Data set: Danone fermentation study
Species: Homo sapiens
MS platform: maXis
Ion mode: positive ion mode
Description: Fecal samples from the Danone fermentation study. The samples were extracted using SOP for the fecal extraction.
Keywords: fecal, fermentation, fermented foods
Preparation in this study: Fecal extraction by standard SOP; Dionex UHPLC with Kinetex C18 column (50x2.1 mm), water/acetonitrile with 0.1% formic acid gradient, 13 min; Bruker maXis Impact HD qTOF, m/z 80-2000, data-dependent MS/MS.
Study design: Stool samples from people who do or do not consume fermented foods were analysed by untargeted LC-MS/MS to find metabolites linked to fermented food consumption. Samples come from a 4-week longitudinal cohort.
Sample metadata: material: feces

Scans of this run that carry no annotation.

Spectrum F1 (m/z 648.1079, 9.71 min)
  ProductMz INTENSITY %
    117.089          11
    175.130           7
    186.124           6
    254.954           7
    337.105          50
    563.385           5
    640.773           6
    645.789           6
    646.451           7
    648.110         100

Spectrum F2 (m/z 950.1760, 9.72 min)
  ProductMz INTENSITY %
    115.072          26
    117.089          46
    175.133          50
    233.171          28
    244.166          25
    273.190          28
    945.640          35
    946.141         100
    946.650          59
    947.143          28

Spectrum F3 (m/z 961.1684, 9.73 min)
  ProductMz INTENSITY %
    117.089           4
    679.457           2
    737.512           2
    957.171           3
    957.688           3
    958.190          21
    958.695          22
    959.197          16
    959.662          25
    961.169         100

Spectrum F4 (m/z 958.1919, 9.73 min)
  ProductMz INTENSITY %
    117.089          17
    175.134          17
    447.288          17
    563.375          22
    679.459          24
    737.504          27
    795.546          20
    853.583          21
    955.737          16
    958.190         100

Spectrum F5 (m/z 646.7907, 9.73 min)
  ProductMz INTENSITY %
     81.031          30
    115.963          28
    117.090          47
    236.947          37
    267.178          27
    306.205          26
    337.102         100
    447.299          36
    505.331          30
    621.422          36

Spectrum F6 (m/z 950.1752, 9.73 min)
  ProductMz INTENSITY %
    101.094          27
    117.090          43
    175.131          31
    244.164          25
    273.184          22
    621.419          23
    945.646          43
    946.145         100
    946.654          46
    947.142          39

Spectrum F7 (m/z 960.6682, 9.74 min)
  ProductMz INTENSITY %
    117.090           2
    621.421           3
    679.460           3
    737.506           2
    795.542           2
    853.582           2
    957.678           4
    958.190          17
    958.691          19
    960.667         100

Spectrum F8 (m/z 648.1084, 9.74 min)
  ProductMz INTENSITY %
    175.132           6
    233.176           4
    267.178           6
    305.875           4
    337.105          16
    447.290           5
    563.379           5
    621.421           6
    646.450           4
    648.108         100

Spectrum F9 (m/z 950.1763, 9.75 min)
  ProductMz INTENSITY %
     99.079          26
    117.089          45
    175.132          43
    233.174          29
    244.166          36
    302.206          29
    621.420          32
    945.648          49
    946.148         100
    946.645          60

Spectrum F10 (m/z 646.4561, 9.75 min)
  ProductMz INTENSITY %
    117.091         100
    254.958          46
    267.180          72
    331.227          47
    337.104          96
    380.246          49
    389.251          51
    447.297          57
    563.379          45
    646.459          70

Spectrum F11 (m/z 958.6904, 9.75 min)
  ProductMz INTENSITY %
    175.132          11
    447.292           9
    505.338          10
    621.417          17
    679.459          11
    737.497          14
    795.545          12
    853.583          10
    957.178          12
    958.693         100

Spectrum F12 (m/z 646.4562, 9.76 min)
  ProductMz INTENSITY %
    101.095          59
    117.091          66
    175.131          65
    247.830          95
    337.104          92
    389.250          66
    447.292          93
    505.338          60
    621.416         100
    646.451          63

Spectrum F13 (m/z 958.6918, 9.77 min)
  ProductMz INTENSITY %
    117.090          12
    505.336          10
    563.374          11
    621.420          13
    679.463          18
    737.509          15
    795.551          15
    911.624          11
    956.208          10
    958.693         100

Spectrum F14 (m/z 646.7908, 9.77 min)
  ProductMz INTENSITY %
     99.079          47
    117.090          56
    186.125          46
    247.829          54
    267.176          42
    273.186          37
    337.104         100
    438.287          38
    447.289          39
    563.380          44

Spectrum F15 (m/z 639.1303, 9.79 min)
  ProductMz INTENSITY %
     81.029          84
    117.089          87
    175.130          72
    186.125          82
    215.144          78
    247.828         100
    248.164          79
    267.179          88
    380.245          79
    447.292          87

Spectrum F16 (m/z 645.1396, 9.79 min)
  ProductMz INTENSITY %
     99.079          79
    117.089          89
    186.125          86
    267.178         100
    389.253          70
    438.287          80
    447.290          82
    505.335          81
    563.380          73
    621.418          67

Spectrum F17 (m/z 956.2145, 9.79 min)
  ProductMz INTENSITY %
    117.090          69
    175.133          47
    505.331          75
    563.374          87
    621.418          91
    679.460          87
    737.502         100
    795.543          83
    853.583          65
    911.631          51

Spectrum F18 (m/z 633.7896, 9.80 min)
  ProductMz INTENSITY %
     99.078          37
    108.085          77
    117.090          63
    175.130          37
    215.150          42
    319.188         100
    357.275          36
    447.293          57
    631.411          35
    631.475          57

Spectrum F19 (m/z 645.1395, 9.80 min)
  ProductMz INTENSITY %
     81.030          66
    117.089         100
    247.826          60
    267.178          59
    302.207          59
    389.250          61
    438.289          60
    447.291          66
    505.333          81
    621.415          90

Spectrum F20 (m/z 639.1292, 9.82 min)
  ProductMz INTENSITY %
     99.078          68
    117.091          92
    247.831          84
    273.187          68
    357.279          62
    409.272          72
    438.290          76
    447.292         100
    467.310          78
    563.383          72

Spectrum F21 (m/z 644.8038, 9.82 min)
  ProductMz INTENSITY %
    117.090          78
    175.131          57
    247.827          70
    267.174          55
    389.249          53
    438.287          63
    447.294         100
    467.314          56
    505.332          80
    621.422          81

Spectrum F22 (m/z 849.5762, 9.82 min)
  ProductMz INTENSITY %
    677.509           9
    678.516          13
    826.574           6
    827.087          11
    827.584           9
    845.594           8
    846.587          13
    847.096          23
    847.614          14
    849.571         100

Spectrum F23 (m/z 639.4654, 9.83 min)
  ProductMz INTENSITY %
     81.029          57
    117.091          62
    175.131          55
    247.829          68
    389.254          62
    409.266         100
    447.287          84
    467.308          70
    496.326          51
    505.338          59

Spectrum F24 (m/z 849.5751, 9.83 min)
  ProductMz INTENSITY %
    157.119           8
    679.515           6
    808.010           7
    826.571          12
    845.071           7
    845.607          11
    846.573           8
    847.095          18
    847.599          31
    849.580         100

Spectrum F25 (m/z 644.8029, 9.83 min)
  ProductMz INTENSITY %
    117.090          95
    175.132          97
    244.165          86
    247.831         100
    389.252          79
    438.288          82
    447.294          96
    505.337          68
    563.378          80
    621.422          73

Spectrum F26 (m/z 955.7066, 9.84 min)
  ProductMz INTENSITY %
     87.043          47
    389.250          47
    447.290          66
    505.335          59
    563.377          83
    621.419         100
    679.462          94
    737.500          70
    795.547          61
    853.587          55

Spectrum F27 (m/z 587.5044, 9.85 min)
  ProductMz INTENSITY %
    109.096           8
    123.053           5
    189.162           6
    301.176           6
    525.508           5
    567.462           7
    584.726          11
    585.441          10
    585.480           8
    587.504         100

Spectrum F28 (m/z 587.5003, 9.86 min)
  ProductMz INTENSITY %
    115.971           5
    119.086           7
    123.053           6
    275.169           5
    523.459           6
    524.465           5
    551.472           5
    585.405           5
    585.484          24
    587.504         100

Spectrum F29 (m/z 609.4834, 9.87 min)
  ProductMz INTENSITY %
    101.068           6
    117.087          10
    290.067           6
    301.178          13
    330.244           9
    355.264           7
    606.391          14
    606.458           9
    607.493          19
    609.486         100

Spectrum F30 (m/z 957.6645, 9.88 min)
  ProductMz INTENSITY %
     87.042          69
    389.251          48
    505.334          50
    563.376          42
    621.420          46
    679.461          84
    737.507          66
    795.545          62
    936.635          47
    957.666         100

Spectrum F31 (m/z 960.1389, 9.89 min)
  ProductMz INTENSITY %
     87.042          14
    563.374          11
    621.422          14
    679.457          12
    737.500          13
    795.541          11
    957.167          32
    957.663          31
    958.185          85
    960.143         100

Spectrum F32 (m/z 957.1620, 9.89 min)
  ProductMz INTENSITY %
     87.042          91
    447.294          84
    505.335          87
    563.380          51
    621.416          89
    679.462          82
    737.498          84
    795.545          74
    853.584          71
    957.169         100

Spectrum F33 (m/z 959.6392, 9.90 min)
  ProductMz INTENSITY %
     87.042          11
    505.335           9
    563.377          11
    679.462          13
    737.498           9
    795.545          13
    936.632          11
    957.165          28
    957.668          32
    959.641         100

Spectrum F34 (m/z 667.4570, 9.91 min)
  ProductMz INTENSITY %
     87.043           6
    117.089           7
    233.175           4
    325.200           8
    365.139           5
    631.470           6
    664.466           7
    665.459           4
    665.799           5
    667.456         100

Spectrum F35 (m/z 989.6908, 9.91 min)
  ProductMz INTENSITY %
    447.284           2
    505.328           3
    563.373           4
    960.673           4
    961.155           4
    986.194           2
    986.708           4
    987.205          10
    987.711          14
    989.685         100

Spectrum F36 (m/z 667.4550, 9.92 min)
  ProductMz INTENSITY %
    115.076           5
    267.176           6
    305.873           7
    325.198           6
    365.134           5
    563.371           6
    664.468           6
    665.467           7
    665.809           8
    667.457         100

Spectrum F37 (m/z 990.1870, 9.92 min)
  ProductMz INTENSITY %
     99.079           5
    563.377           4
    960.668           4
    986.195           5
    986.700           5
    987.203          13
    987.716          27
    988.207          10
    988.681          59
    990.188         100

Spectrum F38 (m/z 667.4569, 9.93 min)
  ProductMz INTENSITY %
    115.074           5
    117.090           7
    157.124           4
    175.131           4
    215.146           5
    233.173           7
    244.165           5
    365.138           4
    665.459           4
    667.458         100

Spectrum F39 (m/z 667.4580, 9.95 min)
  ProductMz INTENSITY %
     99.079           4
    117.091           6
    186.121           5
    215.147           3
    247.830           4
    267.179           3
    505.338           3
    665.139           4
    665.797           6
    667.456         100

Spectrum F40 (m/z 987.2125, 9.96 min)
  ProductMz INTENSITY %
    175.132          35
    505.328          23
    563.380          23
    621.420          21
    737.501          24
    795.548          21
    853.585          18
    911.627          30
    969.672          19
    987.211         100

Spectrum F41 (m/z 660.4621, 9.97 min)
  ProductMz INTENSITY %
     81.032          24
     99.079          27
    117.092          29
    215.143          25
    247.832          27
    447.290          34
    505.334          24
    657.442         100
    657.775          90
    658.106          42

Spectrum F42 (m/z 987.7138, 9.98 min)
  ProductMz INTENSITY %
     87.043           9
    117.089          13
    505.338          10
    621.418          12
    737.505          17
    795.552          10
    984.724           9
    985.236           8
    986.198          16
    987.713         100

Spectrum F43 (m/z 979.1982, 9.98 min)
  ProductMz INTENSITY %
    117.090          21
    157.121          14
    273.187          14
    679.461          16
    737.503          15
    974.667          49
    975.163         100
    975.668          71
    976.172          33
    976.671          12

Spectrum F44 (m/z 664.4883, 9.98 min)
  ProductMz INTENSITY %
    117.090          87
    175.131          78
    244.164          68
    267.178          67
    389.249         100
    447.292          96
    505.338          71
    563.375          67
    621.419          96
    661.452          72

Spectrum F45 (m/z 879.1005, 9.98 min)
  ProductMz INTENSITY %
    856.108           8
    874.608          10
    875.104           9
    875.598          17
    875.680          11
    876.119          23
    876.636          22
    877.130          25
    877.599           8
    879.094         100

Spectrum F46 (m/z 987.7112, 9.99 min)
  ProductMz INTENSITY %
    117.089          13
    447.291          11
    563.376          14
    621.417          13
    679.458          16
    737.504          23
    795.542          13
    985.233          13
    986.188          16
    987.711         100

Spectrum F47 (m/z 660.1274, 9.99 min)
  ProductMz INTENSITY %
    117.089          99
    186.123          64
    247.831          69
    438.288          61
    447.293          76
    467.308          73
    496.334          62
    657.439          99
    657.771         100
    658.112          74

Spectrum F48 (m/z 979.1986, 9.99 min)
  ProductMz INTENSITY %
     87.042          19
    117.090          31
    175.130          27
    447.295          19
    679.460          23
    737.496          23
    974.664          51
    975.166          88
    975.669         100
    976.164          36

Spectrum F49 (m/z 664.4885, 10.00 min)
  ProductMz INTENSITY %
    117.091          80
    175.132          89
    244.166          57
    247.831          54
    267.176          73
    325.223          54
    389.251          60
    438.291          82
    447.290         100
    563.373          66

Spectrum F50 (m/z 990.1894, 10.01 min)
  ProductMz INTENSITY %
    621.418           2
    679.462           3
    737.506           2
    986.194           2
    986.694           3
    987.209          15
    987.711          17
    988.215          10
    988.678          13
    990.191         100

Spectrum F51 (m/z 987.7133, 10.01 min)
  ProductMz INTENSITY %
     87.043          22
    563.378          26
    621.421          26
    679.463          29
    737.505          38
    795.544          36
    853.585          19
    911.631          19
    986.180          22
    987.712         100

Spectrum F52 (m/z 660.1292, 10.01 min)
  ProductMz INTENSITY %
     99.078          57
    117.090          82
    247.830          63
    267.176          69
    409.268          70
    438.288          61
    447.295         100
    657.441          77
    657.769          76
    658.108          70

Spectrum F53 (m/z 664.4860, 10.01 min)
  ProductMz INTENSITY %
     99.079          65
    117.090          75
    215.146          80
    247.831          80
    267.178          87
    325.219          73
    447.295          80
    505.336          89
    563.377          85
    621.421         100

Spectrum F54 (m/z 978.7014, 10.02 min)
  ProductMz INTENSITY %
     87.043          41
    117.090          56
    175.130          40
    233.177          35
    244.167          36
    273.186          56
    974.668          72
    975.167         100
    975.673          64
    976.167          36

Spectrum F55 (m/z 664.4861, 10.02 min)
  ProductMz INTENSITY %
    117.090          62
    186.125          78
    247.831          56
    267.178          65
    389.254          79
    438.288         100
    447.296          63
    505.334          92
    563.375          65
    621.420          73

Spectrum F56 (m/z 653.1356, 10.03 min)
  ProductMz INTENSITY %
    108.084           7
    117.090           6
    137.106           4
    175.129           4
    186.121           4
    337.105         100
    338.107          22
    651.495           5

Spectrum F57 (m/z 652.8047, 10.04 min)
  ProductMz INTENSITY %
     87.042           4
    108.085           6
    117.090           4
    175.131           8
    215.152           5
    337.104         100
    338.109          20
    563.376           4

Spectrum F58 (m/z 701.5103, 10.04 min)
  ProductMz INTENSITY %
    365.135          36
    419.254          32
    697.564          32
    698.451          51
    698.559          43
    698.958          29
    699.482          67
    699.565          27
    699.983          28
    701.514         100

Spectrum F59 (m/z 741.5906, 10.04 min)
  ProductMz INTENSITY %
    242.283           7
    331.735           5
    337.107           6
    667.439           7
    738.498           7
    738.577           6
    739.525           9
    739.584          16
    739.826           8
    741.586         100

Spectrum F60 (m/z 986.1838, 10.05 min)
  ProductMz INTENSITY %
     87.044          34
    117.089          61
    505.340          39
    563.382          37
    621.418          36
    679.460          45
    737.503          66
    795.544          41
    796.548          33
    986.185         100
